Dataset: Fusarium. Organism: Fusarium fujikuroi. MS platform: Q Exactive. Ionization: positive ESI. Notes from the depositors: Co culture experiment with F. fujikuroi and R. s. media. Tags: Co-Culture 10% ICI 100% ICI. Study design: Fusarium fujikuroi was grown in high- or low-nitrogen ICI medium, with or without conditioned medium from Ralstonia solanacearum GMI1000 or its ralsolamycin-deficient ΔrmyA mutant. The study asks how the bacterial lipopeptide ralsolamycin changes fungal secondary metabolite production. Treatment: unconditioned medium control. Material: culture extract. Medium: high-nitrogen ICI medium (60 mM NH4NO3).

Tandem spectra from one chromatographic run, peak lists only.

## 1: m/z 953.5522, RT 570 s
84.082 : 3
339.269 : 3
410.191 : 2
414.301 : 14
415.303 : 3
442.205 : 2
457.223 : 2
467.212 : 11
468.219 : 42
469.223 : 11
484.230 : 3
485.223 : 24
486.230 : 100
487.233 : 29
488.232 : 4
503.239 : 8
504.241 : 87
505.244 : 24
506.241 : 14

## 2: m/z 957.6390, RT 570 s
76.040 : 8
84.082 : 4
158.081 : 8
209.133 : 6
213.164 : 4
215.179 : 4
227.143 : 8
319.242 : 14
320.246 : 4
321.257 : 3
337.253 : 51
338.256 : 12
339.268 : 15
340.272 : 4
367.321 : 9
412.285 : 100
413.288 : 29
414.300 : 65
415.304 : 15
430.294 : 4
487.230 : 4
488.232 : 5
489.229 : 4
504.229 : 4
505.241 : 5
506.242 : 12
507.242 : 13
508.239 : 16

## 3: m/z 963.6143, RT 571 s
84.082 : 11
252.268 : 2
259.144 : 3
270.279 : 3
282.279 : 29
283.283 : 5
300.290 : 40
301.293 : 8
318.301 : 100
319.304 : 19
414.301 : 5
415.304 : 2

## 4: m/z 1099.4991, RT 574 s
84.082 : 22
313.131 : 63
314.137 : 18
364.212 : 47
407.170 : 36
417.227 : 16
422.185 : 30
435.241 : 36
438.215 : 16
445.222 : 15
449.215 : 21
453.226 : 19
454.182 : 35
461.216 : 53
462.221 : 22
493.221 : 26
507.222 : 49
508.229 : 38
535.267 : 16
536.224 : 34
550.300 : 53
551.300 : 23
594.282 : 61
595.283 : 22
638.295 : 100
639.300 : 35
668.305 : 85
669.308 : 36

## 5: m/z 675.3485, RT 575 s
84.082 : 4
134.097 : 100
135.100 : 9
234.149 : 14
235.153 : 3
262.144 : 18
263.146 : 3
318.301 : 2
586.335 : 18
587.338 : 7
588.343 : 3
614.330 : 4

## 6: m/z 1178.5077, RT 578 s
313.131 : 47
314.137 : 20
364.212 : 41
407.169 : 28
417.227 : 13
422.183 : 24
435.240 : 30
438.217 : 11
445.220 : 12
449.216 : 20
453.226 : 15
461.216 : 48
462.221 : 13
480.223 : 13
493.221 : 17
507.223 : 32
508.231 : 27
535.268 : 14
536.226 : 30
550.298 : 56
551.300 : 18
594.282 : 61
595.285 : 24
637.285 : 12
638.295 : 97
639.299 : 29
668.306 : 100
669.308 : 35

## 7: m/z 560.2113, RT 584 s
107.047 : 2
117.053 : 2
135.078 : 3
168.061 : 3
175.123 : 4
193.086 : 7
203.178 : 2
213.125 : 2
227.081 : 2
229.081 : 14
230.084 : 5
313.228 : 16
337.252 : 2
395.255 : 3
425.147 : 3
440.181 : 88
441.184 : 25
442.187 : 3
452.284 : 4
453.190 : 4
454.293 : 4
470.288 : 100
471.292 : 63
472.295 : 11
483.199 : 6
484.205 : 2
525.208 : 3
558.345 : 5

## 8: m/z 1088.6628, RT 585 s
76.040 : 3
158.081 : 3
209.133 : 3
227.143 : 3
319.242 : 10
320.246 : 3
337.253 : 35
338.256 : 9
412.285 : 100
413.288 : 27
414.292 : 2
430.295 : 6
500.301 : 8
501.304 : 3

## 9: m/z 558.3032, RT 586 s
135.081 : 7
136.084 : 3
227.083 : 4
229.080 : 4
440.181 : 26
452.279 : 2
470.288 : 100
471.291 : 31
472.293 : 4

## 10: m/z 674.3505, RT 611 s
117.056 : 2
175.038 : 2
470.288 : 5
584.357 : 2
586.335 : 100
587.338 : 37
588.342 : 7
614.330 : 23
615.332 : 7

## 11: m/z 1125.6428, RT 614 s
86.097 : 13
181.134 : 12
209.129 : 15
213.160 : 16
253.227 : 11
281.223 : 12
282.181 : 39
310.176 : 62
311.179 : 11
322.213 : 34
378.239 : 18
393.286 : 10
395.265 : 25
421.281 : 28
423.260 : 100
424.264 : 24
477.307 : 24
491.323 : 16
494.335 : 20
508.350 : 16
522.329 : 47
523.331 : 17
590.391 : 16
607.419 : 48
608.421 : 19
617.403 : 16
635.413 : 21
657.394 : 13

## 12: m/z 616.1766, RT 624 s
101.061 : 1
105.071 : 1
115.076 : 2
117.055 : 3
135.081 : 2
143.071 : 1
145.050 : 1
175.123 : 3
227.083 : 3
229.081 : 1
319.243 : 1
337.253 : 2
412.285 : 1
469.288 : 1
526.351 : 2
527.299 : 2
528.329 : 6
529.316 : 7
557.164 : 37
558.167 : 15
559.166 : 2
614.180 : 2
616.177 : 100

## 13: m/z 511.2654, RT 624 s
73.066 : 3
100.113 : 3
105.071 : 3
115.076 : 3
117.055 : 2
135.081 : 8
161.096 : 3
167.026 : 3
173.096 : 3
177.091 : 100
178.095 : 13
209.118 : 3
227.083 : 10
254.102 : 20
255.107 : 2
309.148 : 2
335.238 : 3
343.154 : 4
353.248 : 8
355.263 : 5
361.164 : 23
362.168 : 4
371.257 : 3
376.188 : 4
415.212 : 2
433.222 : 6
434.226 : 2
441.306 : 3

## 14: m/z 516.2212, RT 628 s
117.055 : 3
194.046 : 2
337.253 : 2
355.263 : 11
356.267 : 5
381.165 : 3
396.191 : 100
397.194 : 27
398.197 : 3
439.209 : 3

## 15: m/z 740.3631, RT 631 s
253.131 : 13
321.191 : 13
337.252 : 12
347.193 : 20
366.168 : 12
402.188 : 23
407.169 : 100
408.171 : 26
425.208 : 17
426.240 : 30
440.216 : 46
441.220 : 14
449.216 : 51
450.217 : 13
466.232 : 41
468.209 : 41
469.213 : 12
481.246 : 12
496.241 : 16
509.237 : 38
525.280 : 19
552.293 : 27
580.288 : 41
581.288 : 18
638.296 : 26
639.293 : 24
710.353 : 40
711.356 : 20

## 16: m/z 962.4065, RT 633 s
135.081 : 3
227.084 : 4
332.111 : 9
335.126 : 2
355.264 : 3
418.162 : 2
436.173 : 2
453.226 : 6
466.147 : 2
489.201 : 24
490.205 : 6
491.200 : 4
494.178 : 3
496.194 : 100
497.197 : 24
498.201 : 2

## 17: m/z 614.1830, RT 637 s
95.050 : 33
97.029 : 49
105.071 : 31
109.029 : 41
109.065 : 74
111.044 : 100
117.055 : 31
123.045 : 47
129.055 : 36
135.081 : 50
140.047 : 73
141.055 : 73
149.060 : 37
151.075 : 32
155.034 : 40
162.091 : 34
169.050 : 56
173.097 : 41
227.083 : 91
227.143 : 33
229.082 : 34
319.244 : 46
337.253 : 73
338.257 : 32
412.284 : 35
526.353 : 49
527.295 : 43
557.162 : 66

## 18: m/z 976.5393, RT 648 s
332.110 : 18
333.113 : 2
335.125 : 3
337.253 : 2
355.263 : 6
413.265 : 5
427.320 : 11
436.171 : 3
445.332 : 5
496.194 : 95
497.198 : 28
498.199 : 3
503.334 : 100
504.337 : 26
505.339 : 3

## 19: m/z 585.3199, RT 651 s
117.055 : 5
132.066 : 4
134.097 : 100
135.081 : 3
135.100 : 9
192.033 : 2
204.139 : 41
205.142 : 6
227.083 : 4
232.133 : 27
233.137 : 4
321.258 : 2
339.269 : 4
340.271 : 2
355.263 : 8
356.266 : 3
470.328 : 14
471.331 : 10
472.332 : 2
488.337 : 5
489.341 : 3
498.319 : 8
499.321 : 2
527.298 : 6
530.348 : 3
531.351 : 3

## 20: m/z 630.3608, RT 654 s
115.076 : 2
134.097 : 13
227.083 : 5
228.087 : 2
229.080 : 5
234.149 : 3
262.144 : 5
337.253 : 3
470.286 : 4
542.345 : 100
543.349 : 35
544.352 : 6

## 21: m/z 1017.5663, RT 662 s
132.103 : 2
267.136 : 7
319.243 : 4
332.109 : 9
335.124 : 4
337.252 : 6
401.135 : 4
418.162 : 9
468.347 : 13
469.349 : 6
478.184 : 4
486.355 : 3
496.194 : 100
497.198 : 28
544.362 : 27
545.367 : 8

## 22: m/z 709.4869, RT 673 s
72.082 : 4
86.097 : 21
115.076 : 2
117.055 : 2
158.118 : 2
181.134 : 21
185.165 : 9
199.145 : 2
209.129 : 76
210.132 : 9
213.160 : 17
214.163 : 3
227.175 : 5
266.186 : 3
294.181 : 3
294.218 : 7
308.198 : 3
322.213 : 100
323.216 : 19
326.245 : 6
337.253 : 4
393.287 : 26
394.290 : 6
412.285 : 2
421.281 : 59
422.284 : 18
534.366 : 6
650.369 : 4

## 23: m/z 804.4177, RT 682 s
84.082 : 100
160.076 : 50
161.080 : 5
183.092 : 33
200.071 : 7
200.144 : 7
257.130 : 5
259.123 : 5
270.149 : 10
271.156 : 9
272.164 : 4
299.176 : 15
301.176 : 69
302.178 : 12
325.154 : 11
330.160 : 60
331.163 : 13
358.155 : 65
359.159 : 15
416.233 : 11
425.235 : 5
444.226 : 12
469.223 : 27
470.230 : 9
493.244 : 8
586.334 : 7
658.322 : 26
659.325 : 14

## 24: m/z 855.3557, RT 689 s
405.058 : 100
406.061 : 21
413.266 : 42
414.270 : 11
431.278 : 2
473.287 : 79
474.291 : 22
475.293 : 3

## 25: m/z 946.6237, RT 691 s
245.154 : 2
319.242 : 2
337.253 : 6
355.263 : 100
356.267 : 26
373.274 : 14
374.277 : 3
415.284 : 6
435.248 : 11
436.251 : 3
443.280 : 4
459.249 : 3
468.331 : 3
473.288 : 3
495.270 : 3
496.194 : 10
497.197 : 3

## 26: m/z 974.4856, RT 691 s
117.055 : 3
239.092 : 3
267.137 : 5
280.042 : 3
335.126 : 10
336.129 : 3
352.152 : 6
355.264 : 20
356.265 : 8
360.105 : 13
361.108 : 3
370.090 : 3
413.265 : 3
418.162 : 3
436.175 : 6
473.288 : 6
496.192 : 3
506.177 : 3
524.189 : 100
525.192 : 31
526.192 : 3

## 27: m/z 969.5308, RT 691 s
185.133 : 35
213.128 : 29
237.127 : 23
239.108 : 19
241.122 : 16
245.154 : 16
263.107 : 37
265.123 : 55
300.139 : 13
302.154 : 14
318.149 : 44
321.257 : 13
336.158 : 22
339.267 : 31
346.145 : 32
355.263 : 100
356.267 : 17
378.169 : 19
389.165 : 19
406.163 : 14
413.267 : 46
414.303 : 100
447.241 : 17
473.287 : 78
474.291 : 22
489.256 : 24
517.351 : 22
518.351 : 15

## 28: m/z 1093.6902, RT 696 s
498.319 : 53
499.322 : 15
558.340 : 100
559.343 : 33
560.343 : 3

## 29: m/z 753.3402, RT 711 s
67.055 : 2
81.071 : 3
107.050 : 3
120.966 : 2
130.087 : 2
135.081 : 100
136.084 : 8
164.009 : 3
173.096 : 13
191.107 : 4
227.083 : 62
228.087 : 7
229.081 : 9
283.154 : 11
284.158 : 2
319.242 : 4
325.180 : 22
326.184 : 4
337.253 : 6
412.285 : 3
457.237 : 2
466.332 : 10
467.335 : 3
484.342 : 4
511.225 : 8
512.227 : 2
682.396 : 2
723.356 : 3

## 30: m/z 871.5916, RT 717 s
245.154 : 4
247.170 : 2
259.169 : 2
319.242 : 4
337.253 : 7
339.290 : 6
355.263 : 100
356.267 : 24
357.277 : 6
373.274 : 6
443.280 : 4

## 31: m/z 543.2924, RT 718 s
86.061 : 3
100.113 : 2
105.070 : 3
115.076 : 2
134.097 : 20
135.081 : 2
135.100 : 4
234.149 : 3
395.256 : 87
396.259 : 22
397.262 : 3
454.292 : 46
455.277 : 100
456.280 : 33
457.280 : 4
483.309 : 33
484.313 : 11
485.294 : 3

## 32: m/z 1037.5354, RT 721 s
80.949 : 14
132.988 : 61
355.263 : 3
413.266 : 43
414.268 : 11
431.276 : 2
435.249 : 20
436.253 : 4
486.231 : 3
500.334 : 7
501.280 : 11
502.284 : 4
523.267 : 25
524.271 : 6
558.377 : 100
559.217 : 24
559.380 : 38
560.207 : 8
560.384 : 7
561.199 : 5

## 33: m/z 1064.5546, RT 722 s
107.967 : 4
132.988 : 13
159.065 : 3
337.253 : 2
413.266 : 100
414.269 : 24
431.276 : 6
435.248 : 4
466.196 : 8
467.203 : 3
486.229 : 3
498.319 : 49
499.323 : 15
500.333 : 7
501.281 : 27
502.284 : 9
523.262 : 4
585.304 : 3
586.256 : 9
587.259 : 2

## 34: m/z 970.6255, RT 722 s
76.040 : 5
104.071 : 3
135.117 : 2
158.081 : 4
161.133 : 2
201.164 : 2
215.180 : 5
229.159 : 3
252.160 : 2
278.175 : 2
304.191 : 3
321.258 : 11
322.262 : 3
339.268 : 25
340.271 : 6
355.263 : 3
414.300 : 100
415.304 : 29
416.307 : 2
442.331 : 10
443.333 : 3

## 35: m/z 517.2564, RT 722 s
76.040 : 3
100.113 : 4
104.071 : 3
105.070 : 6
115.076 : 4
117.055 : 3
143.070 : 3
146.118 : 7
209.133 : 3
213.164 : 3
227.143 : 4
319.242 : 8
337.253 : 13
355.264 : 5
356.267 : 13
357.270 : 5
413.266 : 7
429.238 : 7
431.243 : 4
447.243 : 7
449.256 : 5
454.293 : 9
455.296 : 100
456.299 : 30
457.300 : 4
465.253 : 4
503.227 : 5
515.317 : 78

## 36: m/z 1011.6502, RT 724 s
76.040 : 5
135.117 : 3
158.081 : 4
201.164 : 2
215.180 : 6
229.196 : 3
252.160 : 2
278.175 : 3
304.190 : 2
321.258 : 10
322.262 : 2
339.268 : 25
340.272 : 7
414.300 : 100
415.304 : 27
500.333 : 3
514.315 : 2
530.283 : 2
531.210 : 3
531.285 : 2
532.215 : 2
533.210 : 4

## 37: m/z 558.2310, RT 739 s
73.066 : 2
100.113 : 3
105.071 : 2
115.076 : 3
117.055 : 3
135.081 : 6
143.070 : 3
165.012 : 3
173.096 : 3
227.083 : 3
229.080 : 14
230.084 : 4
381.204 : 2
396.191 : 6
409.200 : 4
423.171 : 4
435.216 : 4
438.201 : 100
439.205 : 27
440.208 : 4
451.209 : 5
454.292 : 4
470.260 : 7
471.190 : 4
481.219 : 6
488.268 : 15
489.274 : 4
523.232 : 3

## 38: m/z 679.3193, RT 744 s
117.055 : 1
141.053 : 1
143.071 : 1
156.079 : 2
284.126 : 2
287.090 : 1
302.138 : 2
330.133 : 1
337.253 : 2
400.173 : 8
401.178 : 3
402.189 : 20
403.192 : 5
412.286 : 1
418.184 : 6
419.189 : 1
563.272 : 4
564.277 : 2
579.268 : 24
580.271 : 9
581.275 : 1
607.263 : 4
608.268 : 2
679.320 : 100

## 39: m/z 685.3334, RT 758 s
115.076 : 4
134.097 : 100
135.100 : 8
234.149 : 14
235.153 : 3
262.144 : 11
263.147 : 2
324.145 : 2
337.254 : 3
511.304 : 2
598.331 : 6

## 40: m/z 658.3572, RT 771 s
454.292 : 3
542.345 : 27
543.348 : 9
570.340 : 100
571.343 : 36
572.346 : 6
598.334 : 4
658.357 : 5

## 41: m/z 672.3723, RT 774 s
89.061 : 3
115.076 : 3
134.096 : 2
470.288 : 36
471.292 : 10
584.356 : 100
585.359 : 41
586.362 : 5

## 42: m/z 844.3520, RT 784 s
135.081 : 9
173.096 : 3
184.074 : 24
199.058 : 7
213.073 : 9
227.084 : 8
229.080 : 2
534.235 : 9
535.242 : 2
607.265 : 3
709.298 : 100
710.302 : 40
711.305 : 8
724.322 : 85
725.326 : 45
726.326 : 8
767.336 : 7

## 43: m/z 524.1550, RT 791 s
89.061 : 3
105.071 : 3
115.076 : 3
135.081 : 29
136.084 : 3
167.026 : 6
173.096 : 5
185.037 : 3
187.097 : 3
209.073 : 2
227.083 : 100
228.087 : 16
229.080 : 33
230.084 : 3
319.086 : 13
320.090 : 4
321.084 : 16
322.088 : 2
337.252 : 3
339.267 : 3
355.264 : 7
356.266 : 2
427.321 : 3
431.316 : 4

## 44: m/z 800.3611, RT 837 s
71.087 : 4
81.071 : 3
85.102 : 3
89.060 : 4
134.097 : 18
135.080 : 3
155.068 : 4
184.074 : 17
244.133 : 3
262.143 : 7
264.268 : 6
278.139 : 10
378.192 : 3
534.238 : 16
535.236 : 3
539.276 : 3
547.247 : 3
658.583 : 3
664.259 : 7
665.309 : 99
666.207 : 2
666.312 : 46
667.310 : 7
678.270 : 3
680.333 : 100
681.335 : 45
682.338 : 8
723.345 : 6

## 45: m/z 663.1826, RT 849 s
73.028 : 3
87.044 : 2
89.059 : 3
100.111 : 5
135.081 : 5
227.083 : 9
228.088 : 5
229.080 : 33
230.084 : 12
269.113 : 5
337.253 : 4
339.266 : 2
439.202 : 2
456.160 : 2
457.153 : 3
468.350 : 4
495.265 : 8
496.269 : 2
574.350 : 100
575.354 : 43
576.357 : 10
589.234 : 3
625.209 : 6
626.211 : 3
627.209 : 6
628.211 : 2
661.188 : 8
663.185 : 33

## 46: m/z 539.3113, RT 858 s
57.071 : 2
71.087 : 3
85.102 : 2
89.061 : 4
105.071 : 4
134.097 : 100
135.100 : 9
204.139 : 40
205.142 : 6
232.133 : 21
233.137 : 4
281.296 : 3
282.279 : 17
283.282 : 6
299.306 : 4
355.264 : 3

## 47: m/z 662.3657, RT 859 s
59.050 : 3
73.029 : 3
86.097 : 3
87.045 : 3
89.061 : 3
100.113 : 5
101.060 : 2
115.076 : 4
135.081 : 2
143.071 : 4
229.080 : 3
339.269 : 3
439.202 : 2
495.266 : 12
551.329 : 3
574.350 : 100
575.354 : 41
576.357 : 8

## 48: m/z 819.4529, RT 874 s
86.061 : 5
134.097 : 100
135.081 : 3
135.100 : 9
180.102 : 2
184.074 : 23
185.077 : 3
234.149 : 23
235.152 : 3
244.133 : 18
245.136 : 2
262.144 : 45
263.147 : 7
280.119 : 6
362.196 : 14
363.199 : 2

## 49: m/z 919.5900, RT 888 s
89.061 : 2
397.271 : 100
398.275 : 27
457.292 : 50
458.296 : 12
459.297 : 2
485.287 : 9
486.288 : 2

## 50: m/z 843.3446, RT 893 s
73.066 : 3
86.097 : 4
135.081 : 93
136.084 : 16
173.096 : 16
174.100 : 3
184.074 : 100
185.077 : 7
191.107 : 9
209.118 : 18
227.084 : 65
228.087 : 10
229.080 : 23
230.084 : 8
325.179 : 6
514.225 : 3
707.319 : 24
708.320 : 8
719.353 : 15
720.363 : 6
722.338 : 10
723.347 : 6
755.332 : 46
756.333 : 22
757.333 : 12
807.363 : 4
808.374 : 3
843.350 : 59

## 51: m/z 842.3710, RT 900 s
115.076 : 2
135.081 : 22
136.084 : 2
173.097 : 5
184.074 : 57
197.078 : 7
211.094 : 9
227.084 : 13
229.080 : 11
534.240 : 9
535.239 : 5
577.256 : 2
607.264 : 4
665.319 : 5
707.319 : 100
708.321 : 45
709.328 : 8
719.350 : 2
722.342 : 80
723.346 : 40
724.351 : 7
735.344 : 4
755.327 : 11
756.324 : 4
765.355 : 6
766.356 : 5
